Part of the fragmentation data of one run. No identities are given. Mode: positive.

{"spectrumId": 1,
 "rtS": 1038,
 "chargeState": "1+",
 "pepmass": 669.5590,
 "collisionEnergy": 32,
 "mass_to_charge": [669.568, 301.214, 283.267, 80.947, 95.086, 216.814, 189.977, 70.940],
 "rel": [100.0, 43.7, 5.4, 4.9, 4.9, 4.0, 3.9, 3.7]}

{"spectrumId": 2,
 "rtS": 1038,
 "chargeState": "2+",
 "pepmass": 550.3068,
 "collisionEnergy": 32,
 "mass_to_charge": [95.086, 80.948, 298.352, 85.101, 377.394, 685.463, 789.838, 395.415, 83.085, 109.101, 81.070, 149.059, 160.388, 180.656, 113.132, 212.445],
 "rel": [100.0, 89.2, 63.9, 62.8, 47.5, 46.5, 45.3, 45.1, 45.1, 43.8, 42.0, 40.7, 39.3, 36.3, 36.1, 34.8]}

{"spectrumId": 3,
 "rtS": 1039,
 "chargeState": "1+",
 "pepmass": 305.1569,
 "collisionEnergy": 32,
 "mass_to_charge": [305.158, 220.884, 218.868, 202.873, 219.875, 201.866, 290.962, 67.935, 203.880, 234.900, 242.906, 51.940, 216.890, 221.886, 276.855, 84.938, 230.866, 277.849, 217.857, 102.948, 272.954, 184.863, 259.842, 232.882, 236.878, 144.959, 90.977, 258.843, 276.944, 185.870, 204.882, 248.876, 220.934, 68.943, 200.859, 291.963],
 "rel": [100.0, 37.4, 26.8, 24.2, 11.7, 10.3, 9.7, 8.6, 7.9, 5.8, 5.3, 5.1, 3.9, 3.4, 2.7, 2.7, 2.7, 2.6, 2.5, 2.4, 1.6, 1.6, 1.5, 1.5, 1.4, 1.4, 1.4, 1.3, 1.3, 1.3, 1.2, 1.2, 1.2, 1.2, 1.1, 1.1]}

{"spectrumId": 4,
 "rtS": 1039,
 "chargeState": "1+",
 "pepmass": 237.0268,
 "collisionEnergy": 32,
 "mass_to_charge": [223.064, 108.959, 106.944, 207.068, 71.049, 73.047, 82.945, 222.954, 209.034, 107.051, 191.020, 150.989, 126.968, 76.932, 148.974, 120.957, 205.001, 91.056, 93.935, 225.078, 132.979, 94.943, 122.974, 161.009, 207.031, 85.064, 116.983, 90.976, 146.994, 189.005, 160.975, 177.006, 190.985, 205.045, 205.086, 60.938],
 "rel": [100.0, 72.2, 33.8, 23.4, 20.3, 19.9, 15.4, 13.8, 12.6, 11.6, 10.9, 10.3, 9.4, 9.0, 8.9, 7.7, 7.7, 6.9, 6.8, 6.8, 6.5, 6.3, 6.2, 6.0, 5.7, 5.6, 5.2, 4.7, 4.6, 4.4, 3.8, 3.7, 3.7, 3.6, 3.6, 3.5]}

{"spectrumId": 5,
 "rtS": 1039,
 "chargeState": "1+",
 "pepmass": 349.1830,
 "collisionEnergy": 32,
 "mass_to_charge": [349.183, 272.982, 320.959, 302.947, 218.888, 216.874, 200.879, 80.948, 139.016, 199.871, 91.119],
 "rel": [100.0, 6.7, 4.4, 3.1, 3.0, 2.8, 2.6, 2.1, 1.5, 0.7, 0.7]}

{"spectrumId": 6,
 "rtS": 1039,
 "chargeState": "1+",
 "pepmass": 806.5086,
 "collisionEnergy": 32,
 "mass_to_charge": [184.073, 219.174, 806.501, 152.007, 370.172, 241.156, 80.948, 302.785, 203.142, 148.819, 107.135, 364.818],
 "rel": [100.0, 61.8, 56.9, 52.9, 40.1, 20.0, 12.6, 12.0, 11.3, 10.0, 9.8, 8.7]}

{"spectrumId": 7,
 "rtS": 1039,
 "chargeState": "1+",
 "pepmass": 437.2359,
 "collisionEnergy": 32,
 "mass_to_charge": [437.232, 184.073, 80.948, 220.887, 107.133],
 "rel": [100.0, 3.8, 2.2, 1.8, 1.6]}

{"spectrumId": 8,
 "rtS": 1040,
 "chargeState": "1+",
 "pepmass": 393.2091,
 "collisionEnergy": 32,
 "mass_to_charge": [393.207, 80.948, 353.182, 149.058, 268.975, 334.790, 266.979, 287.812, 56.985],
 "rel": [100.0, 3.5, 1.9, 1.9, 1.8, 1.7, 1.6, 1.5, 1.2]}

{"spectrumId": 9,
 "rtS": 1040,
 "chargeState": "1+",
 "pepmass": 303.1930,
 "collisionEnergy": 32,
 "mass_to_charge": [274.907, 218.891, 244.891, 216.873, 200.878, 80.948, 275.853, 256.891, 232.894, 257.843, 226.881, 271.153, 274.846, 231.874, 260.887, 185.879, 196.872, 90.976, 256.839, 271.043, 217.882, 247.857, 230.874, 240.909, 167.867, 88.076, 199.872, 203.882, 58.933, 173.876, 186.882],
 "rel": [100.0, 85.4, 76.2, 55.4, 47.5, 47.4, 40.0, 39.0, 33.5, 31.6, 23.7, 22.9, 20.8, 20.4, 19.5, 16.4, 15.9, 14.6, 14.1, 14.1, 13.8, 13.6, 13.0, 12.8, 12.7, 12.3, 11.5, 11.4, 10.6, 9.6, 9.2]}

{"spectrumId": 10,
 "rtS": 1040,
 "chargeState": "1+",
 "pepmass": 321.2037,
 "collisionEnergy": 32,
 "mass_to_charge": [321.208, 306.941, 206.889, 222.883, 204.873, 220.870, 188.879, 289.180, 102.948, 84.938, 72.937, 186.862, 288.929, 200.886, 189.887, 219.869, 307.941, 202.877, 221.881, 218.879, 205.880, 203.870, 246.881, 80.948, 70.942, 292.941, 216.876, 144.995, 236.897, 69.070, 74.058, 201.988],
 "rel": [100.0, 51.8, 45.1, 42.7, 27.8, 21.1, 19.0, 14.4, 9.7, 9.2, 8.4, 8.0, 7.6, 7.4, 7.4, 7.4, 7.3, 7.2, 7.0, 7.0, 6.9, 6.9, 6.7, 6.4, 6.3, 6.3, 6.2, 6.0, 5.5, 5.4, 4.9, 4.5]}

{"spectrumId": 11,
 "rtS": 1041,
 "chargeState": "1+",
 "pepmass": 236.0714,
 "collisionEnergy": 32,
 "mass_to_charge": [107.962, 174.007, 176.023, 125.972, 130.944, 207.967, 189.958, 175.997, 83.930, 127.968, 108.960, 105.034, 51.941, 106.964, 80.948, 119.951, 208.048, 221.954, 190.040, 101.941, 118.943, 193.998, 222.030, 147.990, 144.959, 106.945, 204.019, 156.102, 82.944, 75.936, 121.978, 90.977, 89.951, 73.956, 196.921, 172.116],
 "rel": [100.0, 76.9, 39.3, 35.2, 23.7, 22.6, 19.1, 18.8, 16.7, 14.2, 14.2, 13.2, 13.0, 12.1, 11.4, 11.4, 11.4, 11.4, 11.1, 10.3, 10.1, 9.7, 9.7, 9.2, 9.0, 8.9, 7.9, 7.5, 7.3, 7.2, 7.1, 6.9, 6.7, 6.0, 5.6, 5.5]}

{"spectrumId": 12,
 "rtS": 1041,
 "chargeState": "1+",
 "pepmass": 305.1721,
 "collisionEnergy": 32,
 "mass_to_charge": [220.884, 218.868, 202.873, 290.963, 219.875, 201.866, 67.935, 203.881, 234.900, 51.940, 216.890, 242.905, 221.884, 84.938, 230.866, 217.857, 277.850, 276.854, 232.883, 102.948, 272.951, 184.864, 68.943, 236.877, 200.858, 185.868],
 "rel": [100.0, 73.2, 62.3, 27.0, 26.8, 26.8, 24.9, 17.2, 16.0, 14.5, 11.9, 11.6, 10.3, 7.4, 7.3, 6.3, 6.1, 5.7, 4.9, 4.8, 4.4, 3.9, 3.5, 3.4, 3.0, 3.0]}

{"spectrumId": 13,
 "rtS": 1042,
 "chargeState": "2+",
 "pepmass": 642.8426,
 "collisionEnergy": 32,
 "mass_to_charge": [264.269, 204.087, 126.055, 186.076, 138.055, 279.999, 279.002, 144.066, 265.272, 520.507, 333.024, 261.004, 168.066, 321.024, 381.033, 919.546, 382.031, 282.279, 918.554, 844.611, 260.006, 252.268, 332.027, 920.540, 502.500, 320.026, 400.041, 339.022, 399.038, 200.987, 236.992, 845.622, 218.985, 242.992, 423.057, 237.988],
 "rel": [100.0, 50.9, 39.4, 37.6, 30.8, 27.7, 26.2, 25.7, 16.8, 16.7, 14.8, 12.0, 11.9, 11.4, 11.3, 10.8, 10.0, 9.6, 9.0, 8.9, 8.1, 7.9, 7.0, 6.9, 6.7, 6.2, 6.2, 6.1, 6.0, 5.9, 5.6, 5.5, 5.2, 5.2, 5.1, 4.8]}

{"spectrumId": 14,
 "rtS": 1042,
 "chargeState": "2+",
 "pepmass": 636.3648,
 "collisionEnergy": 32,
 "mass_to_charge": [636.364, 1249.728, 1250.732, 884.609, 722.553, 885.605, 388.121, 226.069, 1046.665, 365.105, 138.848, 347.097, 723.548, 406.131],
 "rel": [100.0, 57.3, 31.2, 22.4, 8.1, 6.9, 6.1, 3.0, 2.8, 2.7, 2.2, 2.2, 2.2, 1.9]}

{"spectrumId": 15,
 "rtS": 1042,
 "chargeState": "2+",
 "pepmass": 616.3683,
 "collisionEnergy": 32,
 "mass_to_charge": [264.269, 730.239, 712.227, 388.121, 616.366, 265.272, 731.241, 226.068, 347.094, 282.279, 365.106, 713.234, 252.269, 550.172],
 "rel": [100.0, 39.1, 26.3, 15.6, 15.4, 12.5, 8.0, 7.8, 6.3, 5.2, 5.1, 4.8, 3.7, 3.2]}

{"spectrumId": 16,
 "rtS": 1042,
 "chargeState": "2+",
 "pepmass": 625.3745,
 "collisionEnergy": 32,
 "mass_to_charge": [264.268, 730.237, 712.228, 388.120, 265.272, 616.375, 884.599, 616.871, 731.238, 204.087, 138.055, 347.092, 186.076, 282.279, 713.221, 126.055, 550.171, 226.068, 885.605, 502.497, 365.102, 144.065, 520.502, 252.269, 168.065, 866.615],
 "rel": [100.0, 38.6, 29.5, 17.9, 14.8, 14.0, 10.8, 9.1, 8.7, 8.2, 8.2, 7.0, 6.9, 6.7, 6.2, 5.9, 5.8, 5.8, 5.4, 5.0, 4.8, 4.7, 3.9, 3.6, 3.3, 3.2]}

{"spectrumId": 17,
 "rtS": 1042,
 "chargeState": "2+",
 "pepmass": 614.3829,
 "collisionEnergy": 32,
 "mass_to_charge": [264.269, 138.055, 126.055, 204.087, 520.512, 186.077, 168.066, 144.065, 265.272, 844.616, 282.281, 252.269, 502.493, 521.507, 845.607, 96.045, 504.505, 98.059],
 "rel": [100.0, 51.1, 36.4, 35.6, 25.2, 19.6, 18.7, 16.9, 13.5, 10.7, 10.2, 9.7, 8.4, 6.4, 4.7, 4.1, 3.3, 3.2]}

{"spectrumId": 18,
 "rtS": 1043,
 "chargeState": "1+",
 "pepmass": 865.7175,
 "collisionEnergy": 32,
 "mass_to_charge": [184.074, 86.097, 125.000, 865.728],
 "rel": [100.0, 9.3, 8.0, 3.3]}

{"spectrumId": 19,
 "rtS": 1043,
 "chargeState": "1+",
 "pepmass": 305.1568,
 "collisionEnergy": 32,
 "mass_to_charge": [305.158, 220.884, 218.868, 202.873, 219.876, 290.963, 201.866, 67.935, 203.880, 234.899, 242.906, 216.890, 51.940, 221.885, 277.852, 230.867, 217.855, 84.938, 232.882, 272.951, 200.858, 68.943, 183.857, 276.855, 102.948, 204.883, 259.844, 220.934, 184.865, 144.958],
 "rel": [100.0, 36.9, 28.8, 25.0, 11.5, 10.9, 9.8, 8.5, 7.7, 6.2, 5.1, 4.7, 4.4, 4.1, 3.7, 3.4, 2.9, 2.7, 2.6, 2.0, 1.8, 1.7, 1.7, 1.7, 1.6, 1.5, 1.5, 1.4, 1.3, 1.2]}

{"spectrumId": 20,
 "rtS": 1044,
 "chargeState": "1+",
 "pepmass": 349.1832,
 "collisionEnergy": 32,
 "mass_to_charge": [349.183, 272.982, 320.962, 200.878, 302.947, 216.874, 218.889, 139.015, 80.948, 250.963, 302.779, 205.930, 84.936],
 "rel": [100.0, 7.3, 4.9, 3.5, 3.4, 3.3, 3.3, 1.7, 1.5, 1.1, 1.1, 0.7, 0.7]}

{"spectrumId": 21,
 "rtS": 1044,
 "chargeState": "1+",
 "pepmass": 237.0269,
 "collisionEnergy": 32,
 "mass_to_charge": [223.064, 108.959, 106.944, 71.049, 207.069, 82.945, 222.955, 191.024, 73.047, 209.034, 150.988, 76.932, 204.998, 122.974, 126.969, 94.943, 148.973, 177.004, 120.957, 93.935, 161.010, 132.979, 90.976, 158.996, 91.057, 107.052, 207.031, 146.994, 85.064, 189.005, 160.981, 144.977, 134.957, 225.078, 116.985, 136.953],
 "rel": [100.0, 83.7, 43.5, 23.6, 22.7, 16.2, 16.1, 15.9, 15.0, 14.4, 13.0, 12.7, 12.2, 12.1, 11.3, 10.5, 9.9, 9.6, 8.9, 8.8, 8.6, 8.4, 8.1, 7.1, 6.9, 6.8, 6.5, 6.4, 6.2, 5.7, 5.4, 5.0, 4.8, 4.7, 4.5, 4.5]}

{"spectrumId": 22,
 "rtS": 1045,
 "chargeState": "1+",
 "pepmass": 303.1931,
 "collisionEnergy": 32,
 "mass_to_charge": [274.907, 218.890, 244.889, 216.872, 275.846, 200.879, 80.948, 257.841, 232.893, 230.875, 256.889, 226.880, 271.152, 256.839, 260.885, 214.876, 274.845, 202.885, 186.883, 199.870, 231.871, 185.874, 196.868, 229.850, 90.976, 245.889, 240.910, 242.879, 212.861, 59.930, 82.944, 234.871, 106.060, 67.935, 158.812, 133.859],
 "rel": [100.0, 66.4, 58.5, 54.7, 46.5, 41.7, 36.3, 32.4, 28.6, 23.3, 22.4, 19.9, 18.2, 16.5, 15.9, 15.8, 15.6, 15.5, 14.8, 13.2, 12.7, 12.1, 12.0, 11.6, 11.5, 11.0, 9.8, 9.7, 9.4, 9.3, 9.2, 8.5, 8.3, 8.2, 8.1, 7.1]}

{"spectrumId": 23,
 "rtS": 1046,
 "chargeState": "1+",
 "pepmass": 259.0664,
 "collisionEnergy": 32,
 "mass_to_charge": [215.040, 245.051, 185.029, 218.868, 219.876, 197.030, 227.051, 167.020, 201.025, 201.866, 231.035, 203.881, 213.027, 183.016, 67.935, 170.118, 51.940, 102.949],
 "rel": [100.0, 99.9, 32.2, 17.6, 15.9, 14.8, 10.9, 9.6, 8.7, 7.4, 7.0, 5.4, 5.4, 5.4, 5.1, 4.5, 3.5, 3.1]}

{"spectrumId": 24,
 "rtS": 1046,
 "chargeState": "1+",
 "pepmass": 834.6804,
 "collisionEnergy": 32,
 "mass_to_charge": [834.681, 654.620, 203.053, 184.075, 672.628, 747.488],
 "rel": [100.0, 0.6, 0.6, 0.6, 0.6, 0.5]}

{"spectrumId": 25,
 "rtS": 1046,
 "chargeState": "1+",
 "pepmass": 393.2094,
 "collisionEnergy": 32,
 "mass_to_charge": [393.209, 149.059, 353.186, 266.981, 349.405],
 "rel": [100.0, 2.1, 1.8, 1.5, 1.3]}

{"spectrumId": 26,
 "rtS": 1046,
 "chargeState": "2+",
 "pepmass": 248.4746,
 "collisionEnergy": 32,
 "mass_to_charge": [159.066, 227.453, 188.023, 234.032, 147.991, 233.156, 189.008, 99.044, 220.446, 186.007, 236.458, 115.075, 193.994, 208.879, 96.938, 101.556, 57.070, 113.943, 205.847],
 "rel": [100.0, 82.9, 77.9, 64.0, 61.2, 47.1, 40.8, 33.8, 33.6, 32.1, 29.8, 26.8, 23.6, 21.0, 20.5, 19.9, 19.8, 19.5, 18.4]}

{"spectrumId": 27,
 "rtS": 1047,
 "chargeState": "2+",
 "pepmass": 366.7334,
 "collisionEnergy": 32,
 "mass_to_charge": [184.073, 337.933, 338.933, 357.731, 219.868, 203.874, 319.918, 358.229, 357.231, 86.096, 138.055, 366.737, 218.866, 221.886, 168.066, 259.003, 320.932, 202.876, 220.873, 57.070, 163.490, 84.843, 346.666, 339.012, 80.948, 81.070, 111.116, 89.390, 123.161, 178.953, 203.829, 71.851, 83.085, 224.786],
 "rel": [100.0, 95.3, 42.4, 32.7, 31.8, 23.9, 23.4, 22.8, 17.3, 17.2, 17.1, 15.3, 14.3, 13.4, 12.5, 10.4, 10.0, 9.9, 9.4, 9.1, 8.8, 8.2, 8.1, 8.0, 7.9, 7.8, 7.6, 7.5, 7.5, 7.4, 7.1, 7.1, 6.9, 6.7]}

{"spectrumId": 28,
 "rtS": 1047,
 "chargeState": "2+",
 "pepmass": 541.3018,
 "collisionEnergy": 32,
 "mass_to_charge": [264.269, 265.272, 520.510, 382.031, 279.001, 370.244, 280.000, 85.028, 97.029, 236.991, 369.745, 450.771, 91.039, 237.989, 381.032, 200.970, 451.271, 682.564, 282.280, 252.269, 127.039, 399.220, 160.975, 370.745, 201.967, 176.970, 502.498, 451.771, 219.980, 188.969, 145.050, 177.968, 322.009, 521.511, 218.979, 339.205],
 "rel": [100.0, 14.5, 12.1, 11.7, 11.6, 11.2, 11.0, 11.0, 10.6, 9.4, 9.4, 9.2, 9.1, 8.2, 8.1, 8.0, 7.7, 7.6, 7.1, 6.3, 5.8, 5.4, 5.3, 5.3, 5.1, 5.1, 4.9, 4.8, 4.7, 4.5, 4.2, 4.1, 4.1, 3.7, 3.6, 3.3]}

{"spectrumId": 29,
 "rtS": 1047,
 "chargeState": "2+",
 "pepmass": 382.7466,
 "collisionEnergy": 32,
 "mass_to_charge": [184.074, 357.730, 357.229, 358.230, 293.151, 86.097, 366.734, 259.002, 294.157, 468.215, 356.720, 125.000, 293.653, 57.070, 279.138, 373.741, 185.076, 264.267, 81.070, 104.108, 300.162, 367.235, 95.085],
 "rel": [100.0, 43.9, 25.4, 20.9, 15.1, 13.6, 12.0, 10.8, 9.8, 7.8, 6.6, 5.9, 4.9, 4.5, 4.2, 4.0, 4.0, 3.9, 3.9, 3.8, 3.7, 3.7, 3.0]}

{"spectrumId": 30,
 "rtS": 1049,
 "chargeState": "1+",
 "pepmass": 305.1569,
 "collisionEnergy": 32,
 "mass_to_charge": [305.158, 220.884, 218.868, 202.873, 290.962, 201.866, 219.875, 67.935, 203.880, 234.899, 51.940, 242.905, 216.891, 221.886, 230.866, 84.938, 232.882, 217.857, 277.850, 102.948, 276.854, 272.954, 184.864, 185.870, 236.878, 144.959, 68.943, 220.933],
 "rel": [100.0, 40.7, 32.8, 25.6, 12.2, 12.1, 11.6, 9.9, 9.2, 6.4, 6.4, 6.2, 4.4, 3.6, 3.4, 3.3, 3.2, 2.9, 2.8, 2.1, 2.0, 2.0, 1.9, 1.8, 1.4, 1.4, 1.3, 1.3]}

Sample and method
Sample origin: Homo sapiens
Mass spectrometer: Thermo Q Exactive HF-X Orbitrap
Preparation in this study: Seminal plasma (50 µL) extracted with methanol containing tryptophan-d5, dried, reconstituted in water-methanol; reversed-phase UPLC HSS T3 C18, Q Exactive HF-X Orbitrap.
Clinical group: low semen quality
Birth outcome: Not-live birth
Material: seminal plasma
Sample: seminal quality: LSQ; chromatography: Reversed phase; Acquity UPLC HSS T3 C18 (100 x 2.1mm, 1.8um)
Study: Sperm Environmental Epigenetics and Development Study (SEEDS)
